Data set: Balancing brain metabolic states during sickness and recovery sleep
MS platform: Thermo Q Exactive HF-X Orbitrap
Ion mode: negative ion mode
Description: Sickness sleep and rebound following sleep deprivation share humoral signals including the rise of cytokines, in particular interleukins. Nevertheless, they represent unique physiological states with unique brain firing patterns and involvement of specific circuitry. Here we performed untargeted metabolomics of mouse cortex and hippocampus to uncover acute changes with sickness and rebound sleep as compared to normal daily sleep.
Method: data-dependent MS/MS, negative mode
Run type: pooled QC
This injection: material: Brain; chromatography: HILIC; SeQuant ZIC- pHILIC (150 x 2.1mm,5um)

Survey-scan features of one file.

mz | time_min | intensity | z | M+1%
83.025 | 19.13 | 4.7e5 | - | -
138.020 | 19.14 | 4.0e6 | - | -
91.022 | 19.16 | 5.0e6 | - | -
86.975 | 19.20 | 1.3e6 | - | -
78.959 | 19.20 | 7.4e5 | - | -
234.923 | 19.24 | 8.0e5 | - | -
265.148 | 19.24 | 5.4e5 | - | -
91.022 | 19.26 | 5.3e6 | - | -
101.061 | 19.26 | 4.6e6 | - | -
138.020 | 19.26 | 4.0e6 | - | -
143.108 | 19.26 | 3.5e6 | - | -
94.981 | 19.32 | 5.9e6 | - | -
129.092 | 19.32 | 2.7e6 | - | -
194.906 | 19.33 | 2.9e6 | - | -
112.985 | 19.35 | 6.7e5 | - | -
101.061 | 19.36 | 4.7e6 | - | -
121.029 | 19.36 | 4.2e6 | - | -
93.034 | 19.36 | 4.2e6 | - | -
73.029 | 19.36 | 2.3e6 | - | -
86.975 | 19.36 | 9.1e5 | - | -
115.076 | 19.38 | 5.2e6 | - | -
143.108 | 19.38 | 3.4e6 | - | -
205.160 | 19.38 | 8.0e5 | - | -
152.035 | 19.38 | 4.8e5 | - | -
93.035 | 19.39 | 4.0e6 | - | -
248.973 | 19.39 | 1.4e6 | 1 | 2
101.061 | 19.40 | 4.6e6 | - | -
91.022 | 19.42 | 5.2e6 | - | -
121.029 | 19.43 | 4.4e6 | - | -
118.918 | 19.43 | 8.2e5 | - | -
294.831 | 19.43 | 8.0e5 | 1 | 26
272.883 | 19.43 | 5.7e5 | - | -
93.034 | 19.45 | 4.4e6 | - | -
84.009 | 19.46 | 1.3e6 | - | -
115.040 | 19.48 | 9.8e5 | - | -
146.966 | 19.48 | 8.3e5 | - | -
115.076 | 19.49 | 5.5e6 | - | -
121.029 | 19.49 | 4.4e6 | - | -
96.970 | 19.49 | 1.2e6 | - | -
129.092 | 19.54 | 2.8e6 | - | -
118.918 | 19.55 | 1.6e6 | - | -
161.914 | 19.57 | 2.1e6 | - | -
84.009 | 19.57 | 1.4e6 | - | -
112.985 | 19.57 | 6.8e5 | - | -
101.061 | 19.59 | 4.7e6 | - | -
138.019 | 19.59 | 3.7e6 | - | -
91.022 | 19.61 | 5.6e6 | - | -
93.034 | 19.61 | 4.4e6 | - | -
129.092 | 19.61 | 2.7e6 | - | -
118.918 | 19.61 | 1.8e6 | - | -
171.139 | 19.61 | 1.7e6 | - | -
156.946 | 19.61 | 7.8e5 | - | -
101.061 | 19.62 | 4.8e6 | - | -
93.001 | 19.62 | 8.8e5 | - | -
143.108 | 19.65 | 3.8e6 | - | -
91.022 | 19.67 | 5.6e6 | - | -
138.019 | 19.67 | 3.9e6 | - | -
351.311 | 19.67 | 5.1e5 | - | -
112.985 | 19.68 | 7.6e5 | - | -
106.041 | 19.68 | 5.7e5 | - | -
115.076 | 19.70 | 5.4e6 | - | -
138.020 | 19.70 | 4.0e6 | - | -
118.918 | 19.71 | 1.8e6 | - | -
101.061 | 19.72 | 4.9e6 | - | -
96.970 | 19.72 | 1.3e6 | - | -
128.035 | 19.72 | 1.3e6 | - | -
161.913 | 19.74 | 2.3e6 | - | -
117.929 | 19.74 | 1.9e6 | - | -
89.024 | 19.74 | 1.4e6 | - | -
112.985 | 19.74 | 7.5e5 | - | -
129.092 | 19.77 | 2.8e6 | - | -
233.872 | 19.78 | 5.9e5 | - | -
216.854 | 19.80 | 2.6e6 | - | -
146.966 | 19.80 | 9.5e5 | - | -
217.854 | 19.80 | 6.0e5 | - | -
93.034 | 19.81 | 4.3e6 | - | -
112.985 | 19.81 | 8.0e5 | - | -
106.041 | 19.81 | 7.4e5 | - | -
96.970 | 19.83 | 1.2e6 | - | -
91.022 | 19.84 | 5.9e6 | - | -
115.076 | 19.86 | 5.5e6 | - | -
129.092 | 19.86 | 2.9e6 | - | -
115.076 | 19.90 | 5.4e6 | - | -
89.024 | 19.90 | 1.3e6 | - | -
115.040 | 19.90 | 1.0e6 | - | -
135.945 | 19.90 | 8.3e5 | - | -
118.927 | 19.90 | 5.1e5 | - | -
96.970 | 19.92 | 1.2e6 | - | -
101.061 | 19.93 | 5.1e6 | - | -
112.985 | 19.93 | 9.3e5 | - | -
93.035 | 19.97 | 4.1e6 | - | -
161.913 | 19.97 | 2.5e6 | - | -
73.029 | 19.97 | 2.4e6 | - | -
114.934 | 19.97 | 8.6e5 | - | -
91.022 | 19.99 | 6.0e6 | - | -
115.076 | 19.99 | 5.7e6 | - | -
101.061 | 19.99 | 5.3e6 | - | -
194.906 | 19.99 | 1.4e6 | - | -
146.966 | 19.99 | 1.2e6 | - | -
152.035 | 19.99 | 5.3e5 | - | -
174.957 | 20.00 | 8.0e5 | - | -
174.041 | 20.02 | 9.2e5 | - | -
88.040 | 20.02 | 4.9e5 | - | -
138.020 | 20.03 | 4.1e6 | - | -
106.041 | 20.03 | 5.9e5 | - | -
121.029 | 20.08 | 4.5e6 | - | -
84.009 | 20.08 | 1.4e6 | - | -
118.918 | 20.08 | 1.2e6 | - | -
217.854 | 20.08 | 6.4e5 | - | -
166.994 | 20.09 | 1.2e6 | - | -
91.022 | 20.11 | 5.8e6 | - | -
143.108 | 20.11 | 3.9e6 | - | -
87.045 | 20.14 | 3.9e6 | - | -
91.022 | 20.15 | 5.8e6 | - | -
105.056 | 20.16 | 5.7e5 | - | -
101.061 | 20.18 | 5.1e6 | - | -
166.994 | 20.19 | 1.1e6 | 1 | 5
118.918 | 20.19 | 9.6e5 | - | -
138.019 | 20.22 | 4.0e6 | - | -
85.029 | 20.24 | 5.5e5 | - | -
91.022 | 20.27 | 5.9e6 | - | -
84.009 | 20.30 | 1.3e6 | - | -
166.994 | 20.30 | 9.8e5 | - | -
115.076 | 20.31 | 5.5e6 | - | -
121.029 | 20.31 | 4.6e6 | - | -
93.035 | 20.31 | 4.2e6 | - | -
106.041 | 20.31 | 8.8e5 | - | -
201.906 | 20.33 | 5.4e5 | - | -
112.985 | 20.37 | 9.1e5 | - | -
157.123 | 20.38 | 5.2e6 | - | -
161.913 | 20.40 | 2.3e6 | - | -
115.040 | 20.40 | 1.0e6 | - | -
118.918 | 20.40 | 9.0e5 | - | -
93.034 | 20.41 | 4.6e6 | - | -
166.994 | 20.41 | 1.1e6 | - | -
115.076 | 20.43 | 5.7e6 | - | -
121.029 | 20.43 | 4.9e6 | - | -
138.020 | 20.43 | 4.1e6 | - | -
87.045 | 20.43 | 4.0e6 | - | -
143.108 | 20.43 | 3.8e6 | - | -
129.092 | 20.43 | 3.0e6 | - | -
91.022 | 20.44 | 6.0e6 | - | -
101.061 | 20.44 | 5.2e6 | - | -
93.001 | 20.44 | 9.5e5 | - | -
84.009 | 20.46 | 1.3e6 | - | -
118.927 | 20.46 | 5.0e5 | - | -
101.061 | 20.47 | 5.1e6 | - | -
106.041 | 20.47 | 1.1e6 | 1 | 5
93.034 | 20.53 | 4.5e6 | - | -
115.040 | 20.53 | 1.0e6 | - | -
178.903 | 20.55 | 5.2e5 | - | -
87.045 | 20.56 | 3.8e6 | - | -
112.986 | 20.59 | 1.0e6 | - | -
121.029 | 20.63 | 4.8e6 | - | -
87.045 | 20.63 | 4.0e6 | - | -
166.994 | 20.63 | 1.1e6 | - | -
138.020 | 20.65 | 4.2e6 | - | -
143.108 | 20.65 | 4.0e6 | - | -
106.041 | 20.66 | 1.5e6 | - | -
194.906 | 20.66 | 9.2e5 | - | -
89.024 | 20.68 | 1.1e6 | - | -
146.966 | 20.68 | 7.2e5 | - | -
85.029 | 20.68 | 6.6e5 | - | -
101.061 | 20.69 | 5.1e6 | - | -
114.934 | 20.69 | 9.6e5 | - | -
178.903 | 20.69 | 6.0e5 | - | -
157.123 | 20.71 | 5.1e6 | - | -
121.029 | 20.71 | 4.8e6 | - | -
93.035 | 20.71 | 4.6e6 | - | -
138.020 | 20.71 | 4.1e6 | - | -
73.029 | 20.71 | 2.5e6 | - | -
161.914 | 20.71 | 2.0e6 | - | -
129.092 | 20.72 | 3.0e6 | - | -
89.024 | 20.72 | 1.1e6 | - | -
101.061 | 20.74 | 5.1e6 | - | -
129.092 | 20.77 | 2.9e6 | - | -
101.061 | 20.78 | 5.0e6 | - | -
89.024 | 20.78 | 1.0e6 | - | -
178.903 | 20.79 | 5.8e5 | - | -
135.945 | 20.81 | 5.2e5 | - | -
87.045 | 20.82 | 3.8e6 | - | -
106.041 | 20.84 | 2.9e6 | - | -
109.041 | 20.84 | 5.4e5 | - | -
87.045 | 20.87 | 3.9e6 | - | -
112.986 | 20.88 | 1.0e6 | - | -
174.041 | 20.88 | 7.8e5 | - | -
115.076 | 20.90 | 5.7e6 | - | -
93.035 | 20.90 | 4.5e6 | - | -
143.108 | 20.90 | 3.9e6 | - | -
115.040 | 20.90 | 1.0e6 | - | -
118.918 | 20.90 | 7.6e5 | - | -
151.040 | 20.90 | 7.3e5 | - | -
152.035 | 20.90 | 5.3e5 | - | -
138.020 | 20.91 | 4.0e6 | - | -
87.045 | 20.91 | 4.0e6 | - | -
85.029 | 20.91 | 7.3e5 | 1 | 6
117.929 | 20.93 | 2.2e6 | - | -
73.029 | 20.97 | 2.5e6 | - | -
85.029 | 20.97 | 8.5e5 | 1 | 5
178.903 | 20.97 | 6.4e5 | - | -
118.927 | 20.97 | 5.2e5 | - | -
101.061 | 20.98 | 5.3e6 | - | -
87.045 | 21.04 | 3.9e6 | - | -
121.029 | 21.07 | 4.8e6 | - | -
151.040 | 21.07 | 8.3e5 | - | -
93.034 | 21.09 | 4.4e6 | - | -
84.009 | 21.12 | 1.4e6 | - | -
87.045 | 21.15 | 3.9e6 | - | -
138.020 | 21.17 | 4.0e6 | - | -
105.056 | 21.17 | 5.4e5 | - | -
118.927 | 21.17 | 5.2e5 | - | -
121.029 | 21.19 | 4.7e6 | - | -
85.029 | 21.20 | 8.3e5 | - | -
115.076 | 21.22 | 5.5e6 | - | -
121.029 | 21.22 | 4.7e6 | - | -
96.970 | 21.22 | 1.1e6 | - | -
166.994 | 21.22 | 1.1e6 | - | -
93.001 | 21.22 | 9.7e5 | - | -
101.061 | 21.23 | 5.3e6 | - | -
93.034 | 21.23 | 4.6e6 | - | -
87.045 | 21.23 | 4.0e6 | - | -
93.034 | 21.28 | 4.4e6 | - | -
73.029 | 21.28 | 2.6e6 | - | -
106.041 | 21.31 | 3.0e6 | - | -
109.041 | 21.31 | 6.2e5 | - | -
118.918 | 21.32 | 6.3e5 | - | -
93.034 | 21.34 | 4.6e6 | - | -
87.045 | 21.34 | 4.2e6 | - | -
143.108 | 21.34 | 4.0e6 | - | -
84.009 | 21.34 | 1.3e6 | - | -
152.035 | 21.34 | 5.5e5 | - | -
157.123 | 21.35 | 5.5e6 | - | -
89.024 | 21.35 | 1.6e6 | - | -
85.029 | 21.36 | 8.6e5 | - | -
178.903 | 21.36 | 7.4e5 | - | -
166.994 | 21.41 | 1.1e6 | - | -
121.029 | 21.44 | 4.6e6 | - | -
93.034 | 21.44 | 4.2e6 | - | -
106.041 | 21.44 | 2.0e6 | - | -
87.045 | 21.47 | 4.0e6 | - | -
84.009 | 21.47 | 1.2e6 | - | -
85.029 | 21.47 | 9.1e5 | - | -
255.233 | 21.48 | 3.3e6 | - | -
158.127 | 21.48 | 5.6e5 | - | -
101.061 | 21.50 | 5.1e6 | - | -
121.029 | 21.50 | 4.6e6 | - | -
106.041 | 21.50 | 2.9e6 | 1 | 5
83.025 | 21.50 | 9.5e5 | - | -
109.041 | 21.50 | 5.7e5 | - | -
129.092 | 21.51 | 3.0e6 | - | -
283.264 | 21.51 | 2.2e6 | - | -
117.929 | 21.51 | 1.7e6 | - | -
138.020 | 21.53 | 4.0e6 | - | -
84.009 | 21.53 | 1.3e6 | - | -
143.108 | 21.54 | 3.9e6 | - | -
166.994 | 21.54 | 1.2e6 | - | -
115.076 | 21.57 | 5.8e6 | - | -
121.029 | 21.57 | 4.8e6 | - | -
87.045 | 21.60 | 4.0e6 | - | -
84.009 | 21.60 | 1.4e6 | - | -
166.994 | 21.60 | 1.1e6 | - | -
115.076 | 21.61 | 5.7e6 | - | -
101.061 | 21.66 | 5.1e6 | - | -
93.034 | 21.66 | 4.6e6 | - | -
255.233 | 21.66 | 3.3e6 | - | -
219.175 | 21.66 | 3.2e6 | - | -
174.041 | 21.66 | 5.2e5 | - | -
152.035 | 21.66 | 4.9e5 | - | -
87.045 | 21.67 | 4.0e6 | - | -
112.985 | 21.69 | 1.0e6 | - | -
115.076 | 21.72 | 5.3e6 | - | -
171.139 | 21.72 | 1.9e6 | - | -
121.029 | 21.79 | 5.0e6 | - | -
93.034 | 21.79 | 4.6e6 | - | -
87.045 | 21.79 | 4.1e6 | - | -
84.009 | 21.79 | 1.4e6 | - | -
216.854 | 21.82 | 1.3e6 | - | -
85.029 | 21.82 | 8.8e5 | - | -
87.045 | 21.83 | 4.0e6 | - | -
112.985 | 21.83 | 9.8e5 | - | -
135.945 | 21.88 | 6.5e5 | - | -
101.061 | 21.89 | 5.2e6 | - | -
138.020 | 21.89 | 4.2e6 | - | -
87.045 | 21.89 | 4.0e6 | - | -
73.029 | 21.92 | 2.7e6 | - | -
84.009 | 21.92 | 1.4e6 | - | -
115.076 | 21.93 | 5.6e6 | - | -
106.041 | 21.95 | 4.6e6 | 1 | 4
83.025 | 21.95 | 1.0e6 | - | -
109.041 | 21.95 | 8.6e5 | - | -
107.036 | 21.95 | 4.9e5 | - | -
121.029 | 21.96 | 4.7e6 | - | -
143.108 | 21.96 | 3.9e6 | - | -
129.092 | 21.96 | 2.9e6 | - | -
255.233 | 21.98 | 3.2e6 | - | -
283.264 | 21.98 | 2.2e6 | - | -
152.035 | 21.98 | 5.0e5 | - | -
115.040 | 21.99 | 1.0e6 | - | -
85.029 | 21.99 | 8.9e5 | - | -
87.045 | 22.02 | 3.7e6 | - | -
106.041 | 22.02 | 2.2e6 | - | -
146.966 | 22.04 | 5.9e5 | - | -
121.029 | 22.05 | 4.7e6 | - | -
194.906 | 22.05 | 1.1e6 | - | -
93.001 | 22.05 | 1.0e6 | - | -
115.076 | 22.07 | 5.7e6 | - | -
138.020 | 22.07 | 4.1e6 | - | -
157.123 | 22.12 | 5.4e6 | - | -
143.108 | 22.12 | 4.1e6 | - | -
83.025 | 22.18 | 5.3e5 | - | -
106.041 | 22.20 | 2.4e6 | 1 | 5
93.034 | 22.23 | 4.3e6 | - | -
73.029 | 22.24 | 2.5e6 | - | -
166.994 | 22.24 | 1.6e6 | - | -
85.029 | 22.24 | 8.9e5 | - | -
106.041 | 22.26 | 1.9e6 | - | -
129.092 | 22.28 | 3.0e6 | - | -
166.994 | 22.28 | 1.6e6 | - | -
115.076 | 22.31 | 5.4e6 | - | -
121.029 | 22.31 | 4.8e6 | - | -
106.041 | 22.33 | 2.2e6 | - | -
87.045 | 22.34 | 4.0e6 | - | -
84.009 | 22.34 | 1.4e6 | - | -
146.966 | 22.34 | 6.6e5 | - | -
93.034 | 22.36 | 4.7e6 | - | -
255.233 | 22.36 | 3.2e6 | - | -
129.092 | 22.36 | 3.0e6 | - | -
152.035 | 22.36 | 5.0e5 | - | -
115.076 | 22.37 | 5.6e6 | - | -
101.061 | 22.37 | 5.1e6 | - | -
117.929 | 22.39 | 1.1e6 | - | -
121.029 | 22.40 | 5.0e6 | - | -
96.970 | 22.40 | 1.0e6 | - | -
138.020 | 22.46 | 4.1e6 | - | -
171.139 | 22.48 | 2.0e6 | - | -
101.061 | 22.49 | 5.1e6 | - | -
93.001 | 22.49 | 1.0e6 | - | -
106.041 | 22.52 | 2.4e6 | 1 | 5
121.029 | 22.53 | 4.8e6 | - | -
87.045 | 22.53 | 4.1e6 | - | -
129.092 | 22.53 | 2.9e6 | - | -
84.009 | 22.53 | 1.4e6 | - | -
101.061 | 22.56 | 5.2e6 | - | -
143.108 | 22.56 | 4.0e6 | - | -
138.020 | 22.58 | 4.0e6 | - | -
112.985 | 22.58 | 1.0e6 | - | -
152.035 | 22.62 | 5.0e5 | - | -
106.041 | 22.65 | 2.3e6 | - | -
84.009 | 22.65 | 1.4e6 | - | -
115.076 | 22.67 | 5.5e6 | - | -
101.061 | 22.67 | 5.3e6 | - | -
93.034 | 22.67 | 4.9e6 | - | -
143.108 | 22.67 | 3.9e6 | - | -
255.233 | 22.67 | 3.1e6 | - | -
129.092 | 22.67 | 3.0e6 | - | -
171.139 | 22.67 | 1.8e6 | - | -
112.986 | 22.67 | 9.7e5 | 1 | 3
85.029 | 22.67 | 8.7e5 | - | -
121.029 | 22.68 | 5.0e6 | - | -
87.045 | 22.68 | 4.1e6 | - | -
219.175 | 22.68 | 3.2e6 | - | -
166.994 | 22.68 | 1.2e6 | - | -
115.076 | 22.69 | 5.5e6 | - | -
106.041 | 22.72 | 3.2e6 | - | -
109.041 | 22.72 | 5.4e5 | - | -
115.076 | 22.75 | 5.5e6 | - | -
101.061 | 22.75 | 5.1e6 | - | -
112.985 | 22.75 | 9.5e5 | - | -
84.009 | 22.80 | 1.4e6 | - | -
143.108 | 22.81 | 3.8e6 | - | -
171.139 | 22.81 | 1.9e6 | - | -
166.994 | 22.81 | 1.2e6 | - | -
87.045 | 22.82 | 3.9e6 | - | -
101.061 | 22.85 | 4.8e6 | - | -
101.061 | 22.88 | 5.0e6 | - | -
121.029 | 22.88 | 4.8e6 | - | -
87.045 | 22.88 | 3.9e6 | - | -
255.233 | 22.88 | 3.2e6 | - | -
129.092 | 22.88 | 2.9e6 | - | -
106.041 | 22.88 | 1.6e6 | - | -
85.029 | 22.94 | 8.6e5 | - | -
138.020 | 22.96 | 4.1e6 | - | -
129.092 | 22.96 | 2.9e6 | - | -
169.098 | 22.96 | 5.2e5 | - | -
93.034 | 22.97 | 4.6e6 | - | -
158.127 | 22.97 | 5.3e5 | - | -
115.040 | 22.98 | 1.0e6 | - | -
121.029 | 23.01 | 4.4e6 | - | -
129.092 | 23.03 | 2.9e6 | - | -
135.945 | 23.03 | 5.4e5 | - | -
106.041 | 23.04 | 4.1e6 | 1 | 6
138.020 | 23.04 | 4.0e6 | - | -
109.041 | 23.04 | 6.2e5 | - | -
83.025 | 23.04 | 5.3e5 | - | -
107.036 | 23.04 | 5.2e5 | - | -
112.986 | 23.06 | 9.8e5 | - | -
101.024 | 23.10 | 5.0e5 | - | -
101.061 | 23.13 | 5.0e6 | - | -
143.108 | 23.13 | 4.0e6 | - | -
129.092 | 23.13 | 2.9e6 | - | -
